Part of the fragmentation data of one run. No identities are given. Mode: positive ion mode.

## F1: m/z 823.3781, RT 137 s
[59.0500, 7]
[89.0602, 12]
[133.0859, 4]
[409.1746, 13]
[437.1932, 100]
[438.1965, 9]

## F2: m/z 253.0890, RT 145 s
[59.0612, 100]
[81.0707, 5]
[95.0861, 4]
[108.9267, 30]
[109.1015, 4]
[116.9682, 53]
[126.9370, 7]
[132.9633, 11]
[150.9562, 3]
[168.9839, 26]
[175.1479, 3]
[195.0361, 51]
[195.1020, 18]
[221.1535, 10]

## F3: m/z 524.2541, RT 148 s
[59.0500, 6]
[83.0497, 11]
[117.0102, 9]
[165.0311, 11]
[175.0153, 17]
[231.0780, 6]
[275.0684, 5]
[331.1302, 35]
[377.0912, 12]
[387.1929, 16]
[395.1016, 25]
[433.1539, 12]
[451.1643, 100]
[452.1685, 9]

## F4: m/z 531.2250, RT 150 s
[57.0707, 5]
[59.0500, 24]
[59.0611, 5]
[103.0758, 4]
[159.1380, 6]
[205.0239, 5]
[223.0338, 5]
[268.9945, 7]
[293.1281, 6]
[411.1907, 34]
[474.1480, 6]
[475.1619, 100]
[476.1643, 9]
[531.2258, 9]

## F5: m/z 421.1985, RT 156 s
[57.0708, 1]
[59.0611, 2]
[60.0816, 1]
[85.0290, 2]
[92.0217, 6]
[209.1280, 1]
[292.2018, 1]
[293.1875, 2]
[302.1874, 1]
[349.0976, 4]
[376.2591, 37]
[376.3059, 2]
[405.1599, 1]
[421.1985, 100]

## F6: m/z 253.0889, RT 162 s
[59.0612, 100]
[92.0219, 5]
[108.9268, 26]
[116.9681, 50]
[132.9635, 8]
[168.9839, 20]
[195.0359, 46]

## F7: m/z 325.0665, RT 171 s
[127.0125, 7]
[152.0258, 5]
[154.0230, 36]
[155.0259, 9]
[157.0226, 33]
[184.0522, 13]
[185.0175, 27]
[186.0491, 88]
[187.0527, 15]
[212.0469, 13]
[214.0439, 100]
[215.0473, 20]
[223.1325, 5]
[325.0662, 22]

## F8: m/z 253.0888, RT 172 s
[59.0612, 100]
[69.0703, 5]
[92.0216, 12]
[95.0855, 4]
[108.9268, 30]
[116.9682, 55]
[132.9629, 9]
[168.9837, 22]
[195.0360, 46]

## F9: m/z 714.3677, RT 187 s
[86.0969, 13]
[124.9998, 7]
[184.0731, 100]
[520.3395, 25]
[521.3434, 3]

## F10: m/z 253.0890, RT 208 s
[59.0612, 100]
[108.9268, 25]
[116.9681, 45]
[126.9371, 5]
[132.9628, 6]
[150.9558, 4]
[168.9840, 15]
[195.0360, 44]

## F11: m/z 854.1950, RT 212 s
[89.0602, 9]
[497.1428, 5]
[500.1281, 6]
[511.1574, 39]
[512.1591, 6]
[555.1481, 10]
[559.1429, 26]
[560.1456, 7]
[570.1711, 23]
[614.1605, 100]
[615.1631, 20]
[632.1700, 6]
[660.1650, 14]
[808.1857, 14]

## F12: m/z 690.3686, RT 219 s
[86.0970, 12]
[124.9998, 6]
[184.0731, 100]
[496.3397, 26]

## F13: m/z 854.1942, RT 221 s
[89.0602, 6]
[92.0199, 9]
[497.1411, 6]
[511.1585, 41]
[555.1445, 8]
[559.1424, 23]
[560.1483, 7]
[570.1709, 21]
[572.1493, 6]
[614.1608, 100]
[615.1623, 17]
[632.1678, 6]
[660.1652, 21]
[808.1876, 18]

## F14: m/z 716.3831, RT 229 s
[86.0970, 13]
[124.9998, 7]
[184.0732, 100]
[522.3552, 25]

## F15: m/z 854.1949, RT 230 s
[89.0600, 18]
[92.0213, 12]
[511.1585, 46]
[555.1469, 5]
[558.1353, 5]
[559.1404, 30]
[560.1449, 7]
[570.1692, 23]
[614.1602, 100]
[615.1641, 23]
[632.1672, 6]
[660.1687, 33]
[793.4310, 5]
[808.1790, 6]

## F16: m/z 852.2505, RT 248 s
[104.1070, 4]
[498.1501, 13]
[557.1630, 44]
[558.1648, 5]
[612.1590, 3]
[616.1760, 100]
[617.1799, 15]
[852.2540, 5]

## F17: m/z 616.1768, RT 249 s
[61.9077, 2]
[497.1433, 2]
[498.1496, 31]
[499.1555, 3]
[557.1631, 45]
[558.1658, 6]
[616.1763, 100]

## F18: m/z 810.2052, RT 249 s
[498.1498, 13]
[557.1632, 39]
[558.1672, 5]
[616.1762, 100]
[617.1793, 13]
[810.2051, 5]

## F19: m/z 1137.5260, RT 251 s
[86.0959, 8]
[104.1062, 15]
[498.1501, 9]
[557.1630, 58]
[558.1658, 8]
[616.1763, 100]
[617.1788, 15]
[1137.5240, 60]

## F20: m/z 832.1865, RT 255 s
[59.0500, 4]
[116.9682, 76]
[195.0361, 100]
[196.0397, 6]
[521.1407, 17]
[594.1691, 7]
[656.1706, 9]
[832.1877, 15]

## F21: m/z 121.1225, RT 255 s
[51.0428, 33]
[53.0030, 100]
[59.0499, 91]
[60.0452, 89]
[60.0533, 79]
[62.9295, 43]
[64.9405, 39]
[93.0453, 99]
[93.0704, 56]

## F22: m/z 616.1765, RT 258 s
[61.9077, 2]
[497.1436, 2]
[498.1497, 26]
[499.1532, 4]
[557.1635, 45]
[558.1651, 7]
[616.1764, 100]

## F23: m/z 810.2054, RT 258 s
[498.1497, 11]
[557.1633, 37]
[558.1659, 5]
[616.1761, 100]
[617.1788, 15]
[810.2044, 5]

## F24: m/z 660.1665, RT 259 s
[59.0499, 14]
[195.0363, 14]
[498.1475, 13]
[500.1307, 24]
[511.1581, 15]
[559.1428, 73]
[560.1472, 23]
[570.1692, 21]
[614.1606, 100]
[615.1622, 12]
[618.1824, 53]
[619.1826, 20]
[632.1674, 11]
[660.1656, 31]

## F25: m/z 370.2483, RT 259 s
[116.9682, 45]
[195.0360, 54]
[320.2576, 4]
[329.0081, 8]
[334.2713, 100]
[335.2741, 6]
[370.2497, 32]

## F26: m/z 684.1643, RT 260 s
[59.0499, 10]
[92.0215, 18]
[163.1115, 11]
[219.1741, 28]
[331.1285, 17]
[433.1541, 11]
[498.1486, 13]
[521.1414, 38]
[594.1681, 18]
[616.1760, 11]
[638.1561, 23]
[639.3223, 26]
[656.1683, 100]
[657.1709, 12]

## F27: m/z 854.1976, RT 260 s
[499.1554, 12]
[511.1579, 27]
[557.1620, 15]
[558.1667, 43]
[559.1556, 18]
[560.1481, 10]
[570.1746, 16]
[614.1604, 76]
[615.1602, 10]
[616.1759, 20]
[617.1794, 100]
[618.1828, 33]
[660.1632, 12]
[808.1857, 9]

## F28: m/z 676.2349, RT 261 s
[498.1497, 18]
[557.1631, 36]
[558.1665, 6]
[616.1761, 100]
[617.1796, 17]

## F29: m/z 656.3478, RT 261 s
[83.0497, 21]
[117.0101, 20]
[175.0152, 28]
[181.0258, 20]
[331.1299, 50]
[369.1815, 12]
[377.0909, 19]
[387.1929, 25]
[433.1534, 45]
[498.1499, 19]
[557.1631, 38]
[616.1759, 100]
[639.3202, 84]
[640.3224, 8]

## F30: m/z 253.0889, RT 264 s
[59.0612, 100]
[81.0704, 3]
[95.0860, 7]
[108.9269, 30]
[116.9682, 50]
[126.9371, 6]
[132.9630, 9]
[150.9556, 3]
[168.9841, 19]
[193.0029, 6]
[195.0361, 41]

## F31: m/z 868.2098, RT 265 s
[498.1509, 10]
[511.1578, 46]
[573.1562, 26]
[574.1636, 11]
[584.1866, 25]
[614.1600, 12]
[616.1753, 9]
[628.1751, 100]
[629.1822, 15]
[632.1681, 13]
[646.1934, 15]
[674.1832, 40]
[675.1810, 9]
[822.2049, 15]

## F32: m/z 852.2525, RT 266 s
[498.1502, 15]
[557.1635, 44]
[558.1652, 6]
[616.1764, 100]
[617.1796, 16]
[852.2535, 7]

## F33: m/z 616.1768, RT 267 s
[61.9077, 2]
[92.0195, 2]
[498.1497, 29]
[499.1530, 3]
[557.1631, 51]
[558.1650, 5]
[616.1761, 100]

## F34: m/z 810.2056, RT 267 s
[498.1501, 13]
[557.1633, 41]
[558.1675, 6]
[616.1764, 100]
[617.1796, 14]
[810.2057, 5]

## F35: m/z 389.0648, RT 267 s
[88.0762, 3]
[103.0394, 4]
[116.9682, 87]
[134.9784, 3]
[195.0360, 100]
[312.3257, 11]
[313.3292, 3]
[371.0542, 5]

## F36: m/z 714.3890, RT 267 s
[57.0708, 12]
[83.0497, 46]
[147.1162, 10]
[181.0257, 74]
[189.0310, 14]
[227.0462, 15]
[283.1082, 9]
[313.1191, 33]
[369.1817, 56]
[557.2065, 23]
[613.2690, 30]
[669.3311, 100]
[670.3352, 13]
[714.3892, 31]

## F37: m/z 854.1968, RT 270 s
[498.1527, 10]
[499.1519, 13]
[511.1576, 31]
[557.1635, 13]
[558.1676, 34]
[559.1495, 18]
[570.1718, 20]
[614.1604, 79]
[615.1642, 12]
[616.1772, 21]
[617.1791, 100]
[618.1810, 27]
[660.1666, 18]
[808.1882, 10]

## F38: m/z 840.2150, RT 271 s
[500.1280, 8]
[573.1565, 12]
[587.1642, 4]
[602.1934, 4]
[645.1799, 26]
[646.1852, 100]
[647.1891, 15]

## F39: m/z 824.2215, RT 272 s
[70.0222, 5]
[498.1497, 14]
[499.1555, 3]
[557.1628, 24]
[571.1783, 18]
[630.1918, 100]
[631.1952, 15]
[824.2210, 4]

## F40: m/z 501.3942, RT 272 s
[67.0549, 38]
[69.0705, 23]
[71.0862, 12]
[81.0704, 29]
[85.1018, 12]
[92.0233, 24]
[93.0703, 12]
[95.0860, 100]
[107.0860, 21]
[109.1014, 29]
[121.1012, 29]
[123.1168, 13]
[465.3695, 26]
[483.3820, 25]

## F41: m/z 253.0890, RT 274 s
[59.0612, 100]
[92.0187, 4]
[108.9268, 28]
[116.9682, 53]
[132.9628, 12]
[150.9559, 7]
[168.9839, 22]
[195.0360, 49]

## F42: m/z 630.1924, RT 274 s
[61.9077, 1]
[70.0179, 2]
[70.0222, 5]
[100.1126, 2]
[484.1348, 1]
[497.1440, 2]
[498.1498, 32]
[499.1545, 7]
[557.1633, 27]
[558.1665, 4]
[571.1789, 22]
[572.1816, 3]
[630.1918, 100]

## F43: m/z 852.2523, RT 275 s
[498.1507, 14]
[557.1632, 45]
[558.1664, 5]
[616.1765, 100]
[617.1789, 13]
[852.2452, 7]

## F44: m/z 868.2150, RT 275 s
[498.1526, 8]
[499.1554, 18]
[511.1588, 25]
[557.1631, 9]
[558.1671, 22]
[572.1839, 21]
[573.1622, 17]
[584.1868, 17]
[628.1766, 56]
[629.1812, 9]
[630.1921, 25]
[631.1946, 100]
[632.1962, 32]
[674.1817, 18]

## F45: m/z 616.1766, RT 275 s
[61.9077, 2]
[92.0216, 3]
[497.1437, 2]
[498.1502, 26]
[499.1548, 3]
[557.1633, 43]
[558.1658, 6]
[616.1761, 100]

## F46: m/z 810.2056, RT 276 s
[498.1495, 12]
[557.1631, 43]
[558.1652, 5]
[616.1760, 100]
[617.1792, 13]
[810.2047, 5]

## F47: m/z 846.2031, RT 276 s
[89.0602, 6]
[92.0223, 6]
[94.0237, 4]
[513.1744, 9]
[535.1581, 7]
[566.1754, 7]
[593.1607, 21]
[607.1765, 29]
[608.1849, 96]
[609.1877, 20]
[652.1777, 4]
[670.1853, 35]
[671.1878, 4]
[846.2025, 100]

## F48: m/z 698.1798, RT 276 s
[593.1626, 13]
[607.1778, 16]
[608.1836, 46]
[609.1830, 7]
[630.1915, 13]
[652.1739, 9]
[670.1844, 100]
[671.1879, 16]
[698.1759, 5]

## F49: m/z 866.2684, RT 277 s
[70.0222, 5]
[498.1502, 14]
[557.1631, 20]
[571.1794, 19]
[630.1919, 100]
[631.1947, 15]
[866.2701, 5]

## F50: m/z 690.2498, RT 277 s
[70.0222, 5]
[498.1501, 27]
[499.1545, 6]
[557.1632, 24]
[558.1664, 4]
[571.1791, 22]
[630.1921, 100]
[631.1954, 17]

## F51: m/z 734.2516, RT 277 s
[70.0221, 5]
[498.1508, 7]
[557.1636, 17]
[571.1791, 15]
[630.1920, 100]
[631.1923, 15]

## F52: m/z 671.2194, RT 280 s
[70.0222, 4]
[498.1503, 22]
[499.1536, 4]
[557.1634, 20]
[558.1664, 4]
[571.1793, 18]
[572.1810, 3]
[630.1918, 100]
[631.1945, 15]

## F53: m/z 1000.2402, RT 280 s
[497.1423, 6]
[511.1590, 14]
[539.1497, 10]
[557.1608, 8]
[571.1794, 10]
[584.1846, 6]
[612.1813, 86]
[613.1816, 12]
[630.1934, 26]
[631.1974, 6]
[806.2103, 100]
[807.2133, 16]

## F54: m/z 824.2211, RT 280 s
[70.0222, 4]
[498.1504, 13]
[499.1550, 3]
[557.1632, 18]
[571.1789, 17]
[630.1921, 100]
[631.1951, 15]
[824.2194, 4]

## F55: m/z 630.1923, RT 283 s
[70.0180, 1]
[70.0222, 4]
[497.1448, 3]
[498.1505, 36]
[499.1550, 8]
[557.1635, 26]
[558.1678, 5]
[571.1790, 21]
[572.1880, 5]
[630.1920, 100]

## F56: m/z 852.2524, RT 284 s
[498.1516, 13]
[557.1636, 38]
[558.1627, 5]
[616.1765, 100]
[617.1793, 14]

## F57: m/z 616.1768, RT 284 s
[61.9077, 2]
[92.0234, 2]
[146.9820, 2]
[159.0280, 2]
[497.1444, 2]
[498.1503, 27]
[499.1547, 3]
[547.3542, 3]
[557.1631, 45]
[558.1658, 5]
[616.1763, 100]

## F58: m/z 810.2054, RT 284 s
[184.0731, 6]
[498.1494, 12]
[557.1631, 37]
[558.1660, 5]
[616.1761, 100]
[617.1792, 14]
[810.2032, 4]

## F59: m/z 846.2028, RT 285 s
[89.0602, 5]
[92.0204, 16]
[94.0232, 4]
[146.9816, 5]
[184.0732, 12]
[513.1711, 5]
[535.1508, 5]
[566.1745, 5]
[593.1630, 29]
[607.1722, 26]
[608.1831, 97]
[609.1858, 17]
[670.1860, 38]
[846.2017, 100]

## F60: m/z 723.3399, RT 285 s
[78.0565, 1]
[83.0500, 2]
[92.0202, 7]
[92.0253, 2]
[184.0730, 3]
[189.0311, 16]
[245.7967, 2]
[323.1384, 3]
[345.6863, 2]
[393.1817, 2]
[423.1922, 3]
[493.3248, 4]
[529.3005, 11]
[723.3389, 100]

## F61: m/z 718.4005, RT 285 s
[60.0815, 3]
[86.0969, 12]
[124.9997, 6]
[184.0731, 100]
[524.3707, 25]

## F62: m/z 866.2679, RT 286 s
[70.0222, 5]
[498.1502, 11]
[557.1633, 18]
[571.1794, 17]
[572.1839, 3]
[630.1920, 100]
[631.1952, 15]
[866.2669, 5]

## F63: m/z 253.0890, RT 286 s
[59.0612, 100]
[92.0202, 8]
[108.9268, 34]
[116.9681, 52]
[126.9372, 6]
[132.9630, 10]
[150.9554, 8]
[168.9838, 23]
[195.0360, 49]

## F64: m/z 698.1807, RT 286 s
[92.0180, 5]
[92.0242, 11]
[535.1530, 4]
[593.1577, 11]
[607.1842, 16]
[608.1842, 44]
[609.1824, 4]
[630.1902, 16]
[652.1714, 12]
[670.1847, 100]
[671.1860, 14]
[698.1752, 3]

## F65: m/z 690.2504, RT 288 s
[70.0222, 4]
[184.0730, 3]
[498.1498, 18]
[499.1573, 4]
[557.1628, 22]
[571.1787, 16]
[630.1916, 100]
[631.1949, 16]

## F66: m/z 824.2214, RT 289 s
[70.0222, 4]
[498.1494, 13]
[557.1633, 20]
[571.1786, 17]
[630.1917, 100]
[631.1951, 16]
[824.2198, 5]

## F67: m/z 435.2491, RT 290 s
[71.0863, 5]
[81.0702, 4]
[95.0858, 5]
[149.0234, 12]
[396.2717, 100]
[397.2749, 44]
[398.2776, 14]
[435.2495, 85]

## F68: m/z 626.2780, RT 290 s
[217.0178, 100]
[396.2729, 11]
[432.2488, 30]

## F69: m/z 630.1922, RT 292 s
[70.0178, 1]
[70.0222, 4]
[92.0217, 2]
[497.1458, 2]
[498.1498, 31]
[499.1538, 7]
[557.1635, 25]
[558.1630, 5]
[571.1785, 23]
[572.1815, 3]
[630.1915, 100]

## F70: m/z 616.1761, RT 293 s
[61.9077, 2]
[92.0216, 4]
[104.1075, 3]
[497.1411, 2]
[498.1497, 28]
[499.1533, 3]
[547.3571, 2]
[557.1633, 48]
[558.1669, 5]
[616.1763, 100]

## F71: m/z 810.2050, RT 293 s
[184.0731, 4]
[498.1493, 13]
[557.1631, 42]
[558.1647, 6]
[616.1761, 100]
[617.1793, 13]
[810.2036, 5]

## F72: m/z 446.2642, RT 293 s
[92.0238, 1]
[149.0231, 4]
[165.0908, 2]
[170.0420, 8]
[378.2598, 6]
[392.2776, 2]
[410.2874, 31]
[411.2901, 2]
[446.2639, 100]

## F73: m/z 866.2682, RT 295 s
[70.0220, 4]
[92.0217, 5]
[104.1074, 5]
[498.1503, 16]
[557.1630, 21]
[571.1808, 18]
[630.1915, 100]
[631.1935, 15]
[866.2609, 5]

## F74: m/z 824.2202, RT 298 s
[70.0222, 5]
[498.1508, 14]
[499.1548, 4]
[557.1631, 22]
[571.1782, 18]
[630.1918, 100]
[631.1960, 15]
[824.2217, 4]

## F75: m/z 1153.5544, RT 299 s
[86.0960, 7]
[104.1074, 16]
[498.1506, 10]
[557.1631, 26]
[558.1694, 4]
[571.1788, 26]
[572.1813, 3]
[629.1996, 3]
[630.1917, 100]
[631.1949, 14]
[1153.5552, 50]

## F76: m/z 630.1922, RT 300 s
[70.0222, 5]
[92.0170, 1]
[92.0235, 4]
[104.1074, 16]
[105.1107, 5]
[484.1372, 1]
[497.1484, 2]
[498.1494, 30]
[499.1571, 6]
[557.1634, 27]
[558.1667, 3]
[571.1788, 26]
[572.1824, 2]
[630.1917, 100]

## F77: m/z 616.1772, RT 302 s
[86.0971, 2]
[104.1073, 13]
[105.1110, 2]
[146.9816, 4]
[488.2843, 7]
[489.2872, 2]
[498.1496, 26]
[499.1513, 2]
[547.3564, 11]
[548.3597, 5]
[557.1625, 44]
[558.1628, 7]
[616.1768, 100]

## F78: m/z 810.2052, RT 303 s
[104.1074, 5]
[498.1491, 13]
[557.1630, 39]
[558.1663, 5]
[616.1762, 100]
[617.1790, 15]
[810.2006, 4]

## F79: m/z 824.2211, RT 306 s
[70.0222, 5]
[498.1499, 14]
[499.1560, 3]
[557.1628, 20]
[571.1789, 15]
[630.1918, 100]
[631.1953, 14]
[824.2230, 5]

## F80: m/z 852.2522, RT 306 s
[92.0226, 14]
[184.0737, 3]
[498.1485, 15]
[557.1644, 44]
[558.1641, 4]
[612.1587, 3]
[616.1763, 100]
[617.1763, 18]
[852.2433, 4]

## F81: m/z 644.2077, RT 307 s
[195.0367, 2]
[299.1386, 3]
[497.1446, 2]
[498.1502, 34]
[499.1559, 8]
[571.1788, 44]
[572.1814, 7]
[644.2074, 100]

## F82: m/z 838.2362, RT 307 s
[498.1497, 14]
[499.1531, 5]
[571.1785, 33]
[572.1835, 4]
[644.2075, 100]
[645.2114, 18]

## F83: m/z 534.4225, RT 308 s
[116.9681, 98]
[134.9785, 10]
[152.9888, 4]
[195.0360, 92]
[237.0827, 100]
[238.0856, 4]
[298.3466, 40]
[299.3497, 4]

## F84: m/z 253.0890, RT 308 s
[59.0612, 100]
[108.9269, 26]
[116.9681, 50]
[132.9629, 8]
[168.9838, 20]
[195.0360, 37]

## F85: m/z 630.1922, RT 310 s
[70.0222, 4]
[73.0290, 2]
[195.0367, 1]
[331.1021, 9]
[332.1061, 2]
[343.1039, 1]
[497.1413, 2]
[498.1498, 29]
[499.1550, 5]
[557.1617, 25]
[558.1685, 2]
[571.1785, 22]
[572.1780, 4]
[630.1912, 100]

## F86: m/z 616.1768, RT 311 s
[61.9073, 1]
[73.0293, 1]
[92.0221, 2]
[104.1069, 1]
[245.7512, 1]
[298.3475, 5]
[299.3496, 2]
[497.1418, 2]
[498.1502, 27]
[499.1526, 5]
[557.1636, 40]
[558.1658, 7]
[616.1765, 100]

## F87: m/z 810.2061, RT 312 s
[184.0737, 3]
[498.1501, 11]
[557.1631, 40]
[558.1673, 6]
[616.1764, 100]
[617.1783, 15]
[810.2067, 4]

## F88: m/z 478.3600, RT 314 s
[116.9682, 57]
[195.0361, 100]
[284.3309, 22]

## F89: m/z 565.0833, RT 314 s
[59.0612, 4]
[60.0815, 4]
[89.0602, 13]
[116.9682, 61]
[118.9840, 4]
[133.0857, 8]
[159.0149, 4]
[195.0361, 100]
[268.9496, 6]
[310.9968, 5]
[329.0062, 8]
[371.0541, 58]
[372.0585, 4]
[547.3304, 5]

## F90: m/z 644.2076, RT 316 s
[497.1450, 3]
[498.1502, 35]
[499.1545, 12]
[557.1635, 2]
[571.1787, 48]
[572.1798, 6]
[644.2076, 100]

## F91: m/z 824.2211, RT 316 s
[70.0222, 5]
[498.1492, 16]
[499.1551, 3]
[557.1631, 21]
[571.1793, 18]
[630.1919, 100]
[631.1953, 14]
[824.2191, 5]

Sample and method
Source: Homo sapiens
Instrument: Q-Exactive MS
Study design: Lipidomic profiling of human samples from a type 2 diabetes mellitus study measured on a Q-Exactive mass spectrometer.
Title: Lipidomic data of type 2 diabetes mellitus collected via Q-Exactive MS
